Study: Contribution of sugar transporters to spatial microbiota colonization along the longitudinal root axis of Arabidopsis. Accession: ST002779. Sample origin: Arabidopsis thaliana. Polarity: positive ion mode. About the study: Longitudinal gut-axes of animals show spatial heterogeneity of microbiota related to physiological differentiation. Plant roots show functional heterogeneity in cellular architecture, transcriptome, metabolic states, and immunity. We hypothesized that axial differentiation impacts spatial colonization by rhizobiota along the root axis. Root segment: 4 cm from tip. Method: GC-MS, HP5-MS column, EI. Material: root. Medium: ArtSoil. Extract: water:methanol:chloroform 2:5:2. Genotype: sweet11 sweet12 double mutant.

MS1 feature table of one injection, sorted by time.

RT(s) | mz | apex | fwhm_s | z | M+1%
567 | 267.0 | 5.3e3 | 1 | - | -
567 | 443.1 | 4.0e3 | 2 | 1 | 47
567 | 445.1 | 1.4e3 | 1 | 1 | 36
568 | 268.0 | 2.0e3 | 2 | - | -
568 | 129.0 | 1.7e3 | 2 | - | -
568 | 217.0 | 2.8e3 | 2 | 1 | 20
568 | 279.0 | 1.0e3 | 2 | - | -
569 | 225.0 | 1.6e3 | 2 | - | -
570 | 156.0 | 1.2e3 | 2 | - | -
570 | 187.1 | 2.3e3 | 1 | - | -
570 | 159.0 | 1.7e3 | 2 | - | -
571 | 119.0 | 2.5e3 | 2 | - | -
571 | 61.0 | 2.1e3 | 2 | - | -
571 | 185.0 | 1.6e3 | 2 | - | -
571 | 169.0 | 1.1e3 | 2 | - | -
571 | 67.0 | 7.5e3 | 2 | - | -
571 | 81.1 | 7.0e3 | 2 | - | -
571 | 86.1 | 4.8e3 | 2 | - | -
571 | 171.1 | 2.8e3 | 1 | - | -
571 | 105.0 | 2.2e3 | 3 | - | -
571 | 172.1 | 1.7e3 | 1 | - | -
571 | 157.1 | 7.9e3 | 2 | 1 | 17
571 | 153.1 | 2.3e3 | 2 | - | -
571 | 141.1 | 2.2e3 | 1 | - | -
571 | 143.0 | 1.8e3 | 2 | - | -
571 | 108.0 | 1.8e3 | 2 | - | -
571 | 139.1 | 1.1e3 | 2 | - | -
571 | 90.0 | 1.1e3 | 2 | - | -
571 | 68.0 | 2.8e3 | 2 | - | -
571 | 100.0 | 1.8e3 | 3 | - | -
571 | 62.9 | 1.0e3 | 21 | - | -
571 | 65.0 | 1.0e3 | 2 | - | -
572 | 101.0 | 2.0e3 | 4 | - | -
573 | 240.0 | 2.0e3 | 1 | - | -
573 | 241.1 | 3.9e3 | 1 | 1 | 21
573 | 256.0 | 1.0e3 | 1 | - | -
576 | 91.0 | 3.8e3 | 2 | - | -
576 | 151.0 | 2.0e3 | 2 | - | -
576 | 119.0 | 8.4e3 | 2 | 1 | 11
576 | 208.0 | 4.6e3 | 2 | - | -
576 | 150.0 | 2.3e3 | 2 | - | -
576 | 144.0 | 1.4e3 | 2 | - | -
576 | 65.0 | 1.1e3 | 2 | - | -
576 | 116.0 | 8.0e3 | 1 | - | -
576 | 216.1 | 6.2e3 | 1 | - | -
576 | 132.0 | 4.9e3 | 2 | - | -
576 | 101.0 | 4.2e3 | 1 | - | -
576 | 191.0 | 3.2e3 | 2 | - | -
576 | 115.0 | 3.0e3 | 2 | - | -
576 | 217.1 | 2.6e3 | 2 | - | -
576 | 174.0 | 2.2e3 | 2 | - | -
576 | 85.0 | 2.1e3 | 2 | - | -
576 | 136.9 | 1.8e3 | 2 | - | -
576 | 163.0 | 1.8e3 | 1 | - | -
576 | 189.0 | 7.4e3 | 1 | - | -
576 | 103.0 | 5.2e3 | 2 | - | -
576 | 117.0 | 5.2e3 | 2 | - | -
576 | 114.0 | 4.7e3 | 1 | - | -
576 | 190.0 | 3.6e3 | 2 | - | -
576 | 221.1 | 2.9e3 | 2 | - | -
576 | 102.0 | 2.0e3 | 2 | - | -
576 | 172.1 | 1.9e3 | 1 | - | -
576 | 71.0 | 1.7e3 | 2 | - | -
576 | 86.0 | 1.7e3 | 2 | - | -
576 | 208.9 | 1.6e3 | 2 | - | -
576 | 173.0 | 1.5e3 | 2 | - | -
576 | 89.0 | 1.3e3 | 2 | - | -
576 | 88.0 | 1.3e3 | 2 | - | -
576 | 157.9 | 1.2e3 | 2 | - | -
576 | 84.0 | 1.0e3 | 4 | - | -
576 | 98.9 | 1.0e3 | 2 | - | -
577 | 158.0 | 1.0e3 | 2 | - | -
577 | 185.0 | 1.2e3 | 2 | - | -
579 | 281.0 | 1.8e3 | 2 | - | -
579 | 355.0 | 1.2e3 | 2 | 1 | 36
579 | 221.0 | 2.6e3 | 2 | - | -
579 | 215.1 | 1.5e3 | 1 | - | -
579 | 230.0 | 1.3e3 | 1 | - | -
579 | 266.9 | 1.1e3 | 2 | - | -
579 | 255.0 | 1.1e3 | 1 | - | -
583 | 194.0 | 1.1e3 | 2 | - | -
583 | 202.0 | 1.3e3 | 2 | - | -
583 | 179.0 | 1.1e3 | 2 | - | -
585 | 111.0 | 2.5e3 | 2 | - | -
585 | 157.1 | 2.0e3 | 2 | 1 | 20
585 | 128.0 | 2.0e3 | 2 | - | -
585 | 115.0 | 1.7e3 | 4 | - | -
585 | 101.0 | 1.5e3 | 2 | - | -
586 | 247.0 | 1.3e3 | 2 | - | -
588 | 121.0 | 1.7e3 | 2 | - | -
588 | 95.0 | 2.0e3 | 2 | - | -
588 | 136.0 | 1.6e3 | 2 | - | -
588 | 93.0 | 1.7e3 | 3 | - | -
588 | 108.0 | 1.1e3 | 2 | - | -
588 | 240.0 | 3.5e3 | 1 | 1 | 22
589 | 355.0 | 1.7e3 | 1 | - | -
589 | 266.9 | 1.3e3 | 2 | - | -
589 | 221.0 | 4.2e3 | 2 | 1 | 22
589 | 281.0 | 2.6e3 | 2 | 1 | 30
589 | 306.1 | 1.6e3 | 1 | - | -
589 | 117.0 | 3.8e3 | 2 | - | -
589 | 234.0 | 1.3e3 | 1 | - | -
590 | 84.0 | 1.0e3 | 1 | - | -
590 | 111.1 | 3.9e3 | 2 | - | -
590 | 185.0 | 1.3e3 | 2 | - | -
590 | 213.0 | 1.1e3 | 2 | 1 | 26
590 | 146.1 | 2.6e3 | 2 | - | -
590 | 219.1 | 1.9e3 | 2 | - | -
590 | 275.1 | 1.7e3 | 2 | - | -
590 | 303.1 | 1.6e3 | 2 | 1 | 25
590 | 83.0 | 1.4e3 | 2 | - | -
590 | 143.0 | 1.7e3 | 3 | - | -
592 | 400.9 | 1.0e3 | 2 | - | -
592 | 217.0 | 2.3e3 | 3 | - | -
593 | 171.0 | 2.1e3 | 2 | - | -
594 | 133.0 | 7.4e3 | 2 | - | -
594 | 188.0 | 1.2e3 | 2 | - | -
594 | 156.0 | 1.1e3 | 3 | - | -
594 | 203.0 | 8.4e3 | 2 | - | -
594 | 320.1 | 6.8e3 | 1 | 1 | 34
594 | 202.1 | 6.8e3 | 2 | - | -
594 | 132.0 | 4.5e3 | 2 | - | -
594 | 102.0 | 4.1e3 | 2 | - | -
594 | 114.0 | 3.5e3 | 2 | - | -
594 | 191.0 | 2.7e3 | 2 | - | -
594 | 230.0 | 2.4e3 | 2 | - | -
594 | 186.0 | 1.9e3 | 2 | - | -
594 | 174.0 | 1.8e3 | 2 | - | -
594 | 216.1 | 1.3e3 | 1 | - | -
594 | 163.0 | 1.1e3 | 2 | - | -
594 | 168.0 | 1.0e3 | 2 | - | -
594 | 232.0 | 1.0e3 | 1 | - | -
594 | 204.1 | 3.2e3 | 2 | - | -
594 | 115.0 | 2.6e3 | 2 | - | -
594 | 116.0 | 1.6e3 | 2 | - | -
594 | 231.1 | 1.6e3 | 2 | - | -
594 | 159.0 | 1.5e3 | 2 | - | -
594 | 158.0 | 1.5e3 | 2 | - | -
594 | 205.0 | 1.5e3 | 2 | - | -
594 | 160.0 | 1.4e3 | 2 | - | -
594 | 84.1 | 4.3e3 | 2 | - | -
594 | 112.0 | 3.0e3 | 2 | - | -
594 | 86.0 | 2.9e3 | 2 | - | -
594 | 172.0 | 1.7e3 | 2 | - | -
594 | 140.1 | 1.5e3 | 2 | - | -
594 | 169.1 | 1.4e3 | 1 | - | -
595 | 99.1 | 5.3e3 | 2 | - | -
595 | 70.0 | 5.2e3 | 2 | - | -
595 | 83.0 | 4.6e3 | 2 | - | -
595 | 113.1 | 3.9e3 | 2 | - | -
595 | 97.0 | 3.7e3 | 2 | - | -
595 | 198.2 | 3.7e3 | 2 | - | -
595 | 98.0 | 3.2e3 | 2 | - | -
595 | 154.1 | 2.8e3 | 1 | - | -
595 | 173.0 | 2.4e3 | 1 | - | -
595 | 155.1 | 1.7e3 | 2 | - | -
595 | 199.0 | 1.2e3 | 3 | - | -
595 | 87.0 | 5.9e3 | 2 | - | -
595 | 141.1 | 2.9e3 | 2 | - | -
595 | 157.0 | 2.8e3 | 2 | - | -
595 | 96.0 | 2.0e3 | 2 | - | -
595 | 228.1 | 5.9e3 | 2 | 1 | 20
595 | 89.0 | 3.7e3 | 2 | - | -
595 | 82.0 | 1.3e3 | 2 | - | -
596 | 268.0 | 1.5e3 | 2 | - | -
596 | 142.1 | 3.0e3 | 2 | - | -
597 | 233.1 | 1.5e3 | 2 | 1 | 27
597 | 174.0 | 1.5e3 | 1 | - | -
597 | 242.0 | 1.2e3 | 1 | - | -
598 | 228.0 | 1.8e3 | 2 | 1 | 26
598 | 128.1 | 2.5e3 | 3 | - | -
598 | 96.0 | 1.7e3 | 2 | - | -
599 | 153.1 | 2.1e3 | 1 | - | -
599 | 68.0 | 1.5e3 | 2 | - | -
599 | 352.1 | 1.4e3 | 2 | - | -
599 | 114.0 | 1.3e3 | 2 | - | -
599 | 154.0 | 1.3e3 | 2 | - | -
599 | 337.1 | 3.9e3 | 1 | 1 | 26
599 | 156.0 | 2.8e3 | 2 | - | -
599 | 181.1 | 2.6e3 | 2 | - | -
599 | 238.0 | 1.9e3 | 2 | - | -
599 | 252.9 | 1.1e3 | 3 | - | -
599 | 283.1 | 6.6e3 | 2 | 1 | 23
599 | 169.0 | 1.1e3 | 2 | - | -
599 | 206.0 | 1.0e3 | 2 | - | -
599 | 157.0 | 1.6e3 | 2 | - | -
600 | 356.0 | 4.4e3 | 2 | - | -
600 | 191.0 | 3.8e3 | 2 | - | -
600 | 357.0 | 2.5e3 | 2 | 1 | 24
600 | 158.0 | 2.0e3 | 2 | - | -
600 | 339.0 | 1.8e3 | 2 | - | -
600 | 323.0 | 1.5e3 | 2 | 1 | 36
600 | 265.0 | 1.3e3 | 2 | - | -
600 | 208.0 | 1.3e3 | 3 | - | -
600 | 249.0 | 1.1e3 | 1 | 1 | 28
600 | 204.0 | 1.1e3 | 1 | - | -
600 | 250.9 | 1.1e3 | 2 | - | -
600 | 443.2 | 6.1e3 | 1 | 1 | 46
600 | 261.0 | 2.8e3 | 2 | 1 | 21
600 | 205.0 | 2.2e3 | 2 | - | -
600 | 192.0 | 1.1e3 | 1 | - | -
600 | 239.1 | 5.4e3 | 2 | 1 | 26
600 | 254.1 | 3.9e3 | 2 | - | -
600 | 255.0 | 1.3e3 | 1 | - | -
600 | 112.0 | 1.2e3 | 2 | - | -
601 | 146.1 | 3.2e3 | 3 | - | -
602 | 85.0 | 1.8e3 | 6 | - | -
602 | 125.0 | 1.1e3 | 2 | - | -
602 | 128.1 | 5.7e3 | 1 | - | -
602 | 71.0 | 2.2e3 | 4 | - | -
602 | 114.1 | 7.7e3 | 1 | - | -
602 | 143.1 | 4.9e3 | 2 | - | -
602 | 111.1 | 4.7e3 | 2 | - | -
602 | 95.0 | 2.1e3 | 2 | - | -
602 | 185.0 | 1.5e3 | 3 | - | -
602 | 199.0 | 1.2e3 | 4 | - | -
602 | 219.1 | 2.1e3 | 2 | - | -
602 | 303.1 | 2.0e3 | 2 | 1 | 29
603 | 174.0 | 1.6e3 | 2 | - | -
603 | 100.0 | 1.5e3 | 2 | - | -
603 | 204.0 | 1.2e3 | 4 | - | -
603 | 101.0 | 1.3e3 | 4 | - | -
603 | 243.0 | 1.4e3 | 2 | - | -
603 | 213.0 | 1.1e3 | 3 | - | -
603 | 113.0 | 1.4e3 | 7 | - | -
603 | 183.0 | 1.1e3 | 1 | - | -
604 | 181.1 | 2.2e3 | 1 | - | -
604 | 139.0 | 2.1e3 | 2 | - | -
604 | 283.1 | 2.1e3 | 1 | 1 | 24
604 | 337.1 | 1.7e3 | 2 | 1 | 23
604 | 156.0 | 1.3e3 | 2 | - | -
604 | 224.0 | 1.3e3 | 2 | - | -
604 | 352.0 | 1.0e3 | 1 | - | -
604 | 102.0 | 2.3e3 | 2 | - | -
604 | 275.1 | 1.9e3 | 2 | 1 | 30
604 | 154.1 | 2.9e3 | 2 | - | -
604 | 83.0 | 1.9e3 | 2 | - | -
604 | 157.0 | 1.1e3 | 2 | - | -
605 | 129.0 | 5.3e3 | 2 | - | -
605 | 159.1 | 3.5e3 | 2 | - | -
605 | 97.1 | 2.6e3 | 2 | - | -
605 | 160.0 | 1.3e3 | 4 | - | -
605 | 141.1 | 3.6e3 | 2 | - | -
605 | 125.0 | 1.5e3 | 2 | - | -
605 | 104.0 | 1.6e3 | 2 | - | -
606 | 217.0 | 1.6e3 | 3 | - | -
606 | 140.0 | 1.5e3 | 2 | - | -
607 | 174.0 | 1.3e3 | 2 | - | -
608 | 88.0 | 1.3e3 | 2 | - | -
608 | 141.0 | 1.9e3 | 2 | - | -
608 | 143.0 | 2.9e3 | 2 | - | -
608 | 97.0 | 2.2e3 | 2 | - | -
608 | 219.0 | 1.5e3 | 2 | - | -
608 | 159.0 | 1.3e3 | 2 | - | -
609 | 169.0 | 1.3e3 | 2 | - | -
609 | 113.0 | 1.0e3 | 4 | - | -
609 | 229.0 | 2.0e3 | 2 | - | -
610 | 114.1 | 5.0e3 | 2 | - | -
612 | 373.1 | 6.8e3 | 2 | 1 | 31
612 | 140.0 | 1.5e3 | 2 | - | -
613 | 185.1 | 1.8e3 | 1 | - | -
613 | 143.9 | 1.3e3 | 2 | - | -
613 | 61.0 | 1.2e3 | 4 | - | -
613 | 129.1 | 2.3e3 | 2 | - | -
613 | 100.0 | 1.6e3 | 3 | - | -
613 | 220.0 | 1.2e3 | 1 | - | -
613 | 117.0 | 7.8e3 | 2 | - | -
613 | 116.1 | 6.9e3 | 2 | - | -
613 | 245.0 | 4.3e3 | 1 | 1 | 25
613 | 234.0 | 1.9e3 | 1 | 1 | 26
613 | 202.0 | 1.6e3 | 2 | - | -
613 | 159.0 | 1.2e3 | 2 | - | -
613 | 221.0 | 1.0e3 | 2 | - | -
613 | 118.0 | 1.3e3 | 2 | - | -
614 | 124.9 | 1.3e3 | 2 | - | -
615 | 102.0 | 2.8e3 | 2 | - | -
615 | 218.0 | 1.8e3 | 2 | 1 | 25
616 | 228.0 | 3.4e3 | 2 | 1 | 15
617 | 217.0 | 1.5e3 | 2 | - | -
617 | 290.1 | 2.4e3 | 2 | 1 | 33
617 | 248.1 | 7.1e3 | 2 | 1 | 26
617 | 174.1 | 6.4e3 | 2 | 1 | 21
617 | 86.0 | 1.9e3 | 2 | - | -
619 | 257.0 | 1.8e3 | 2 | 1 | 29
620 | 129.0 | 2.2e3 | 2 | - | -
620 | 185.1 | 2.0e3 | 2 | - | -
620 | 111.0 | 1.6e3 | 1 | - | -
622 | 350.1 | 1.4e3 | 2 | 1 | 30
622 | 182.0 | 1.1e3 | 1 | - | -
623 | 142.0 | 1.4e3 | 2 | - | -
623 | 185.1 | 1.4e3 | 2 | - | -
623 | 129.1 | 2.7e3 | 2 | - | -
623 | 100.9 | 1.0e3 | 7 | - | -
624 | 70.0 | 2.3e3 | 2 | - | -
624 | 86.0 | 1.1e3 | 3 | - | -
624 | 205.0 | 1.1e3 | 2 | - | -
624 | 201.0 | 1.4e3 | 2 | - | -
626 | 257.1 | 4.5e3 | 1 | - | -
627 | 142.0 | 3.4e3 | 2 | - | -
627 | 283.0 | 1.3e3 | 2 | 1 | 27
628 | 258.0 | 1.8e3 | 2 | - | -
628 | 157.0 | 1.3e3 | 2 | - | -
628 | 297.1 | 1.1e3 | 2 | - | -
629 | 228.0 | 1.7e3 | 1 | - | -
629 | 191.0 | 1.9e3 | 2 | 1 | 20
630 | 156.0 | 1.4e3 | 4 | - | -
630 | 132.0 | 2.1e3 | 3 | - | -
630 | 154.9 | 1.0e3 | 2 | - | -
631 | 117.0 | 4.5e3 | 2 | - | -
631 | 129.0 | 1.9e3 | 3 | - | -
631 | 144.9 | 1.2e3 | 2 | - | -
631 | 201.0 | 1.1e3 | 2 | 1 | 23
631 | 229.1 | 5.1e3 | 2 | 1 | 22
631 | 83.0 | 1.3e3 | 2 | - | -
631 | 146.0 | 1.6e3 | 2 | - | -
631 | 185.0 | 1.2e3 | 4 | - | -
632 | 218.1 | 2.3e3 | 2 | - | -
632 | 142.0 | 2.9e3 | 2 | - | -
633 | 71.0 | 2.1e3 | 3 | - | -
634 | 109.0 | 1.2e3 | 2 | - | -
634 | 85.0 | 1.9e3 | 3 | - | -
634 | 99.0 | 1.0e3 | 4 | - | -
634 | 114.9 | 1.6e3 | 2 | - | -
634 | 352.1 | 2.8e3 | 1 | 1 | 30
634 | 284.0 | 2.1e3 | 1 | 1 | 32
634 | 83.0 | 1.7e3 | 2 | - | -
634 | 171.0 | 1.7e3 | 2 | - | -
635 | 283.2 | 5.6e3 | 1 | - | -
635 | 337.1 | 3.4e3 | 2 | 1 | 25
635 | 70.0 | 2.1e3 | 3 | - | -
635 | 82.0 | 1.8e3 | 2 | - | -
635 | 111.0 | 1.7e3 | 2 | - | -
635 | 195.0 | 1.4e3 | 2 | 1 | 18
635 | 282.0 | 1.3e3 | 1 | - | -
635 | 156.0 | 1.3e3 | 2 | - | -
635 | 253.0 | 1.2e3 | 6 | - | -
635 | 88.0 | 1.2e3 | 2 | - | -
635 | 129.1 | 5.3e3 | 2 | - | -
635 | 157.0 | 4.7e3 | 2 | 1 | 11
636 | 209.0 | 1.8e3 | 2 | 1 | 20
636 | 252.0 | 2.6e3 | 1 | - | -
636 | 128.0 | 2.6e3 | 3 | - | -
636 | 98.0 | 1.3e3 | 2 | - | -
636 | 243.1 | 1.3e3 | 2 | - | -
636 | 115.0 | 1.7e3 | 4 | - | -
638 | 174.0 | 1.4e3 | 2 | - | -
638 | 188.0 | 1.2e3 | 3 | - | -
638 | 208.0 | 1.1e3 | 5 | - | -
638 | 85.9 | 1.1e3 | 5 | - | -
638 | 221.0 | 2.3e3 | 2 | - | -
638 | 262.0 | 1.7e3 | 2 | - | -
638 | 86.9 | 1.4e3 | 3 | - | -
638 | 365.1 | 1.4e3 | 1 | 1 | 35
639 | 235.0 | 1.0e3 | 1 | - | -
639 | 160.0 | 1.5e3 | 2 | - | -
640 | 143.0 | 1.3e3 | 3 | - | -
640 | 142.0 | 1.9e3 | 1 | - | -
640 | 144.0 | 1.3e3 | 2 | - | -
640 | 98.0 | 1.4e3 | 2 | - | -
640 | 326.9 | 1.0e3 | 3 | 1 | 36
641 | 281.0 | 2.1e3 | 3 | - | -
642 | 141.0 | 1.3e3 | 2 | - | -
643 | 257.0 | 1.3e3 | 2 | - | -
643 | 255.0 | 6.9e3 | 1 | 1 | 27
646 | 89.0 | 1.6e3 | 2 | - | -
646 | 201.0 | 1.1e3 | 2 | - | -
646 | 173.0 | 3.3e3 | 2 | - | -
646 | 191.0 | 2.4e3 | 2 | - | -
646 | 144.0 | 1.4e3 | 2 | - | -
646 | 262.0 | 1.3e3 | 2 | - | -
646 | 103.0 | 5.4e3 | 2 | - | -
646 | 172.0 | 3.2e3 | 2 | - | -
646 | 139.0 | 1.2e3 | 2 | - | -
646 | 128.0 | 1.1e3 | 3 | - | -
646 | 103.9 | 1.0e3 | 3 | - | -
646 | 174.0 | 1.0e3 | 2 | - | -
647 | 229.1 | 1.1e3 | 1 | - | -
647 | 179.0 | 3.3e3 | 2 | 1 | 20
648 | 211.0 | 4.9e3 | 2 | 1 | 18
648 | 135.9 | 1.1e3 | 2 | - | -
648 | 253.0 | 2.0e3 | 2 | 1 | 23
649 | 337.1 | 1.8e3 | 2 | 1 | 30
649 | 142.0 | 4.7e3 | 2 | - | -
649 | 206.0 | 4.1e3 | 2 | - | -
649 | 283.1 | 2.5e3 | 2 | 1 | 32
650 | 352.1 | 1.7e3 | 2 | 1 | 36
650 | 100.0 | 1.9e3 | 2 | - | -
650 | 243.0 | 1.3e3 | 2 | - | -
652 | 97.0 | 2.1e3 | 3 | - | -
652 | 188.0 | 2.0e3 | 2 | - | -
652 | 89.0 | 1.4e3 | 3 | - | -
652 | 103.1 | 5.6e3 | 2 | - | -
652 | 262.1 | 3.8e3 | 2 | - | -
652 | 173.0 | 3.4e3 | 2 | - | -
652 | 172.0 | 2.6e3 | 2 | - | -
652 | 114.0 | 1.1e3 | 2 | - | -
653 | 202.0 | 1.0e3 | 2 | - | -
653 | 146.0 | 1.8e3 | 4 | - | -
653 | 284.0 | 1.5e3 | 2 | - | -
653 | 324.9 | 2.4e3 | 2 | - | -
